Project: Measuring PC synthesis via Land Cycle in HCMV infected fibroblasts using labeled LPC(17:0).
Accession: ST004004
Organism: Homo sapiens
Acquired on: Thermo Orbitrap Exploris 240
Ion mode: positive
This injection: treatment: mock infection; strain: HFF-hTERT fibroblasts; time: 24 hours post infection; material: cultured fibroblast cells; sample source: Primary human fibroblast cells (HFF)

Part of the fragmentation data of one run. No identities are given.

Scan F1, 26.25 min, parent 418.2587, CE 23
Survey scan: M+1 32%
mz,intensity
228.9637,999
202.0655,787
142.9327,436
370.7297,409
57.9855,408
145.1221,401
123.9433,390

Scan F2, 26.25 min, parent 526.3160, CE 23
mz,intensity
440.1721,999
298.0533,890
411.1192,889
474.8811,850
268.7899,828

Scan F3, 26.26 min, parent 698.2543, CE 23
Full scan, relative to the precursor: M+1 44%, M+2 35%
mz,intensity
221.0845,999
295.1035,811
369.1231,809
190.8117,674
105.0801,654
92.0166,621
142.1188,611
205.8584,599
342.2438,595
297.1814,591
637.5578,590
174.9226,554
131.9539,526
82.0799,519

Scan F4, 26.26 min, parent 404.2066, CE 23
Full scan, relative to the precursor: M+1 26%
mz,intensity
228.9647,999
88.9781,620
210.9406,523
65.9118,476
240.2636,465
128.8511,433
329.7635,413
304.7639,404

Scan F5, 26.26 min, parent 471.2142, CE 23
mz,intensity
471.2140,999
53.8959,124
168.1093,120
103.0575,116
157.1484,111
103.0619,105

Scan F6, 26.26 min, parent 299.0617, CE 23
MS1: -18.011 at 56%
mz,intensity
228.9649,999
225.1276,913
282.9951,547
223.0583,526
131.9509,506
138.0036,485
140.1095,462

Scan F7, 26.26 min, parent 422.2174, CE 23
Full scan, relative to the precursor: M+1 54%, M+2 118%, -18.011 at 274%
mz,intensity
228.9674,999
88.5825,738
95.7096,640
69.2758,638
55.2743,627
132.3040,622
184.5226,593
297.3565,555
277.0634,553

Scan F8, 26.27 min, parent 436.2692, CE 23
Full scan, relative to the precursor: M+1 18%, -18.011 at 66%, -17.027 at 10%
mz,intensity
228.9628,999
58.0250,377
118.8922,355
251.1589,276

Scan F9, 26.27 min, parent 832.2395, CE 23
mz,intensity
355.0696,999
299.0622,418
221.0847,178
429.0884,130
359.0281,129
415.0378,127
281.0516,120
239.0951,113
579.2251,94
212.1832,94
443.8214,89
249.8240,83
90.0863,76

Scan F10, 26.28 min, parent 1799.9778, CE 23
mz,intensity
1402.3173,999
1028.3827,964
309.2832,938
209.8082,877
163.3584,858
911.0502,844
273.1355,828
321.5845,795

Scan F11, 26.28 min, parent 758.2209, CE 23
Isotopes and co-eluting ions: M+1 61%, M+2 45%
mz,intensity
299.0616,999
429.0885,738
503.1068,578
355.0700,473
415.0369,421
359.0291,403
281.0501,362
239.0953,233
221.0852,160
167.0553,129
149.0449,127
341.0186,127
228.9623,89
295.1033,81

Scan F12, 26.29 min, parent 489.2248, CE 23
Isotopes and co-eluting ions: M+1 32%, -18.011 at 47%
mz,intensity
489.2247,999
228.9698,59
342.8537,41
97.0697,39
82.0740,39
165.0818,37
72.9972,37
59.0549,37
53.0471,36
411.4329,33
